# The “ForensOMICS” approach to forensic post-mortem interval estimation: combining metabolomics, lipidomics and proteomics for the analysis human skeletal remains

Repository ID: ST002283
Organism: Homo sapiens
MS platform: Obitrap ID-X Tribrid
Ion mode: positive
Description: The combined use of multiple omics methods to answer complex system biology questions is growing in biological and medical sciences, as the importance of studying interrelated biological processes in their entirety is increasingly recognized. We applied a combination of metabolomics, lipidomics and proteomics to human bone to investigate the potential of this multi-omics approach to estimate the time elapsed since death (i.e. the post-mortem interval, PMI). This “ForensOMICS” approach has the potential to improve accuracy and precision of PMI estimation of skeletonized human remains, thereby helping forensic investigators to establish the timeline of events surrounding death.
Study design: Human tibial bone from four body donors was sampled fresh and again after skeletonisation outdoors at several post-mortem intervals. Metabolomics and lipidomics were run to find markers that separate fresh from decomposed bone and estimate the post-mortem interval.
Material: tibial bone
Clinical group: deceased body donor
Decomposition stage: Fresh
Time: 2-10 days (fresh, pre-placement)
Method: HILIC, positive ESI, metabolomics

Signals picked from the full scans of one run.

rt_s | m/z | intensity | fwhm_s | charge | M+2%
663 | 143.9964 | 2.5e5 | 2 | - | -
663 | 167.0123 | 2.2e5 | 2 | - | -
663 | 492.8153 | 2.2e5 | 2 | - | -
663 | 489.8052 | 2.1e5 | 2 | - | -
663 | 452.3210 | 1.9e5 | 2 | 1 | -
663 | 512.8207 | 1.7e5 | 2 | - | -
663 | 469.7991 | 1.4e5 | 2 | - | -
663 | 488.8212 | 9.8e4 | 3 | - | -
663 | 392.8148 | 9.8e4 | 2 | - | -
663 | 293.8973 | 9.3e4 | 2 | - | -
663 | 275.8870 | 7.8e4 | 3 | - | -
663 | 316.9133 | 7.1e4 | 2 | - | -
664 | 139.9874 | 2.3e5 | 2 | - | -
664 | 453.7841 | 2.1e5 | 2 | - | -
664 | 143.9585 | 2.0e5 | 2 | - | -
664 | 186.9804 | 1.5e5 | 2 | - | -
664 | 306.8914 | 1.4e5 | 2 | - | -
664 | 140.9953 | 1.4e5 | 3 | - | -
664 | 218.2221 | 1.1e5 | 5 | - | -
664 | 161.9691 | 9.4e4 | 2 | - | -
664 | 521.7709 | 9.4e4 | 3 | - | -
664 | 141.9829 | 8.3e4 | 2 | - | -
664 | 145.9540 | 8.0e4 | 3 | - | -
664 | 308.8870 | 5.5e4 | 2 | - | -
664 | 142.9907 | 5.1e4 | 3 | - | -
665 | 220.1498 | 8.6e4 | 7 | 3 | -
670 | 494.8108 | 3.3e5 | 3 | 1 | -
670 | 471.7948 | 1.9e5 | 3 | - | -
670 | 470.8110 | 1.1e5 | 3 | - | -
670 | 453.7845 | 1.1e5 | 3 | - | -
670 | 570.7111 | 8.4e4 | 3 | - | -
670 | 492.8157 | 7.5e4 | 3 | - | -
671 | 143.9586 | 7.9e4 | 3 | - | -
671 | 173.4605 | 5.7e4 | 4 | - | -
672 | 534.0510 | 4.8e4 | 8 | - | -
673 | 259.1870 | 7.9e4 | 7 | - | -
675 | 130.1586 | 3.5e5 | 167 | - | -
675 | 173.4620 | 5.2e4 | 3 | - | -
679 | 492.8155 | 5.0e4 | 3 | - | -
682 | 470.8108 | 1.1e5 | 4 | - | -
682 | 189.1704 | 1.0e5 | 6 | - | -
682 | 489.8056 | 7.5e4 | 4 | - | -
682 | 570.7111 | 7.2e4 | 4 | - | -
682 | 492.8156 | 5.7e4 | 4 | - | -
684 | 494.8108 | 3.3e5 | 4 | 1 | -
684 | 471.7947 | 2.0e5 | 4 | - | -
688 | 471.7945 | 2.2e5 | 2 | - | -
688 | 470.8107 | 9.2e4 | 3 | - | -
688 | 489.8052 | 7.9e4 | 2 | - | -
688 | 453.7841 | 7.8e4 | 3 | - | -
688 | 492.8154 | 6.7e4 | 2 | - | -
688 | 512.8207 | 5.3e4 | 4 | - | -
688 | 587.7371 | 5.2e4 | 4 | - | -
688 | 570.7109 | 5.1e4 | 2 | - | -
692 | 303.8827 | 2.4e5 | 6 | 1 | -
692 | 139.9873 | 1.5e5 | 2 | - | -
692 | 306.8915 | 1.0e5 | 2 | - | -
692 | 143.9585 | 9.3e4 | 3 | - | -
692 | 140.9952 | 7.7e4 | 8 | - | -
692 | 141.9828 | 5.8e4 | 3 | - | -
699 | 303.8829 | 2.4e5 | 4 | - | -
699 | 470.8111 | 6.4e4 | 3 | - | -
701 | 814.0728 | 7.9e4 | 2 | - | -
704 | 494.8107 | 2.1e5 | 4 | - | -
704 | 343.8745 | 5.9e4 | 71 | - | -
711 | 494.8107 | 1.9e5 | 3 | - | -
711 | 471.7947 | 1.1e5 | 3 | - | -
711 | 470.8109 | 5.4e4 | 2 | - | -
711 | 389.2570 | 4.9e4 | 7 | - | -
716 | 174.1345 | 1.6e5 | 5 | 1 | -
717 | 170.0919 | 5.0e4 | 10 | - | -
720 | 494.8105 | 3.0e5 | 2 | 1 | -
720 | 471.7945 | 1.7e5 | 2 | - | -
720 | 303.8828 | 1.4e5 | 3 | - | -
720 | 453.7839 | 7.2e4 | 2 | - | -
720 | 470.8105 | 6.6e4 | 2 | - | -
720 | 570.7106 | 5.5e4 | 3 | - | -
720 | 492.8156 | 5.2e4 | 3 | - | -
724 | 453.7844 | 5.0e4 | 10 | - | -
727 | 470.8107 | 5.4e4 | 6 | - | -
730 | 220.9339 | 1.2e5 | 115 | - | -
730 | 471.7948 | 9.3e4 | 6 | 1 | -
732 | 282.9043 | 5.0e4 | 48 | - | -
733 | 350.8919 | 5.9e4 | 50 | - | -
744 | 152.9467 | 6.1e4 | 103 | - | -
751 | 164.9200 | 1.2e5 | 26 | - | -
751 | 294.8776 | 5.1e4 | 26 | - | -
751 | 362.8652 | 5.0e4 | 27 | - | -
751 | 226.8903 | 5.8e4 | 23 | - | -
752 | 494.8108 | 7.6e4 | 5 | - | -
752 | 471.7948 | 5.8e4 | 3 | - | -
752 | 284.8690 | 5.0e4 | 11 | - | -
756 | 121.9658 | 8.8e4 | 74 | - | -
756 | 381.8737 | 1.2e5 | 8 | - | -
756 | 252.9764 | 1.0e5 | 6 | - | -
756 | 248.0210 | 8.3e4 | 6 | - | -
756 | 367.9707 | 6.5e4 | 6 | - | -
756 | 482.9639 | 5.6e4 | 6 | - | -
756 | 363.0150 | 5.5e4 | 5 | - | -
756 | 137.9828 | 5.4e4 | 8 | - | -
